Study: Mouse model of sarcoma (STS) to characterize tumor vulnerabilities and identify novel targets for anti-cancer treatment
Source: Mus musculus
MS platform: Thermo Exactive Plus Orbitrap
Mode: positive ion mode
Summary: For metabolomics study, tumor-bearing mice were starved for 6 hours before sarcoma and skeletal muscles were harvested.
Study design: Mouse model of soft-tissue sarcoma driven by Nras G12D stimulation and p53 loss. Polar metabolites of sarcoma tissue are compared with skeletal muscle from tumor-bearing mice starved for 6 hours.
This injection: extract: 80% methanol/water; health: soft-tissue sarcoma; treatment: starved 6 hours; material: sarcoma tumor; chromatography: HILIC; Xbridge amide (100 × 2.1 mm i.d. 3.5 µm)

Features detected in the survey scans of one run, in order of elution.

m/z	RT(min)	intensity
73.790	7.83	1.3e5
262.104	7.83	9.9e4
112.051	7.85	3.5e5
140.995	7.85	3.3e5
175.108	7.85	3.3e5
145.050	7.85	2.8e5
543.050	7.85	2.7e5
171.005	7.85	2.2e5
394.075	7.85	1.6e5
184.095	7.85	1.4e5
231.098	7.85	1.3e5
221.077	7.85	1.2e5
392.095	7.85	1.1e5
300.192	7.85	1.0e5
408.091	7.85	8.8e4
235.170	7.85	5.5e4
298.993	7.87	3.3e5
335.074	7.87	3.3e5
205.082	7.87	2.7e5
444.032	7.87	1.7e5
193.155	7.87	1.4e5
104.093	7.87	1.3e5
195.121	7.87	9.3e4
318.059	7.87	8.5e4
325.063	7.87	7.9e4
470.166	7.87	6.4e4
80.973	7.87	2.9e4
84.044	7.88	5.2e5
158.030	7.88	2.3e5
234.087	7.88	1.9e5
174.007	7.88	1.8e5
211.963	7.88	1.6e5
104.142	7.88	1.6e5
104.071	7.88	1.3e5
193.028	7.88	1.3e5
111.092	7.88	1.2e5
195.986	7.88	1.1e5
247.094	7.88	1.0e5
86.096	7.88	9.6e4
179.011	7.88	9.1e4
260.160	7.88	8.9e4
170.096	7.88	7.9e4
308.082	7.88	7.4e4
104.091	7.88	7.2e4
322.993	7.88	6.8e4
227.139	7.88	6.1e4
232.137	7.88	5.6e4
629.153	7.88	3.3e4
230.152	7.90	4.8e5
106.111	7.90	3.7e5
104.113	7.90	3.7e5
508.003	7.90	2.2e5
136.931	7.90	1.1e5
190.144	7.90	8.8e4
404.026	7.90	8.5e4
100.112	7.90	8.4e4
529.972	7.90	8.4e4
275.025	7.90	7.6e4
231.171	7.90	6.8e4
256.030	7.90	5.4e4
106.107	7.90	4.8e4
348.134	7.92	5.3e5
407.106	7.92	4.4e5
198.089	7.92	4.0e5
104.094	7.92	2.9e5
104.114	7.92	2.0e5
173.092	7.92	1.9e5
104.115	7.92	1.9e5
191.103	7.92	1.6e5
267.023	7.92	1.3e5
187.108	7.92	8.9e4
241.011	7.92	6.7e4
104.118	7.94	2.9e5
283.000	7.94	9.5e4
85.041	7.94	6.9e4
71.071	7.94	3.8e4
151.048	7.96	4.8e5
125.000	7.96	4.5e5
361.210	7.96	2.8e5
152.032	7.96	2.5e5
315.116	7.96	2.3e5
331.092	7.96	2.1e5
606.157	7.96	2.0e5
86.096	7.96	1.9e5
104.100	7.96	1.9e5
185.033	7.96	1.8e5
166.054	7.96	1.8e5
171.077	7.96	1.7e5
781.840	7.96	1.7e5
221.186	7.96	1.7e5
391.285	7.96	1.5e5
535.165	7.96	1.5e5
210.072	7.96	1.5e5
293.146	7.96	1.4e5
213.578	7.96	1.3e5
221.567	7.96	1.2e5
104.143	7.96	1.2e5
781.880	7.96	1.0e5
112.039	7.96	9.4e4
218.114	7.96	9.0e4
203.034	7.96	8.3e4
221.019	7.96	4.0e4
447.347	7.96	3.6e4
80.049	7.96	3.6e4
231.065	7.96	3.5e4
191.041	7.96	3.4e4
70.065	7.96	3.2e4
334.118	7.98	2.4e5
229.067	7.98	2.4e5
185.024	7.98	2.1e5
291.131	7.98	2.0e5
226.050	7.98	1.5e5
356.078	7.98	1.1e5
226.084	7.98	5.2e4
85.052	7.98	2.8e4
176.128	8.00	4.6e5
142.035	8.00	4.1e5
362.133	8.00	3.1e5
366.080	8.00	2.4e5
190.119	8.00	2.4e5
288.096	8.00	2.0e5
132.138	8.00	1.7e5
402.056	8.00	1.2e5
144.138	8.00	6.0e4
274.089	8.00	5.8e4
271.104	8.00	5.4e4
290.066	8.00	4.2e4
371.316	8.00	4.0e4
173.021	8.02	3.4e5
385.129	8.02	2.6e5
252.144	8.02	2.4e5
116.107	8.02	1.8e5
369.214	8.02	1.4e5
254.019	8.02	1.4e5
195.003	8.02	1.4e5
87.044	8.02	1.3e5
170.058	8.02	1.3e5
564.110	8.02	1.2e5
490.074	8.02	1.1e5
734.569	8.02	8.2e4
147.114	8.02	7.4e4
204.018	8.02	7.2e4
258.069	8.02	5.2e4
758.568	8.02	4.8e4
393.091	8.02	4.8e4
91.054	8.02	4.3e4
179.973	8.02	4.2e4
116.034	8.04	3.3e5
283.046	8.04	3.1e5
160.156	8.04	1.5e5
389.132	8.04	1.3e5
391.159	8.04	8.9e4
204.098	8.04	7.8e4
132.085	8.04	7.5e4
174.149	8.04	7.0e4
244.129	8.04	6.2e4
74.024	8.04	6.0e4
150.076	8.04	5.5e4
188.041	8.04	5.4e4
224.017	8.04	4.0e4
98.096	8.04	3.8e4
115.087	8.06	3.0e5
70.065	8.06	1.5e5
177.101	8.06	1.3e5
141.066	8.06	9.2e4
163.071	8.06	7.8e4
83.049	8.06	5.3e4
116.071	8.08	3.8e5
101.060	8.08	3.0e5
114.055	8.08	2.6e5
182.115	8.08	1.7e5
183.086	8.08	1.1e5
164.092	8.08	9.9e4
214.059	8.08	8.6e4
351.199	8.08	8.4e4
156.042	8.08	5.3e4
524.150	8.08	4.9e4
239.099	8.08	4.5e4
165.051	8.10	5.2e5
155.043	8.10	1.6e5
177.958	8.10	8.1e4
386.240	8.10	7.2e4
120.966	8.10	6.9e4
205.022	8.10	5.6e4
307.173	8.10	5.4e4
484.143	8.10	3.9e4
230.114	8.10	3.4e4
245.113	8.10	3.3e4
392.288	8.10	3.2e4
129.055	8.10	3.2e4
322.993	8.10	3.1e4
232.093	8.10	3.1e4
96.044	8.10	2.7e4
164.008	8.12	3.3e5
257.090	8.12	3.1e5
325.113	8.12	2.0e5
401.215	8.12	1.3e5
323.145	8.12	1.1e5
187.127	8.12	1.0e5
435.161	8.12	7.1e4
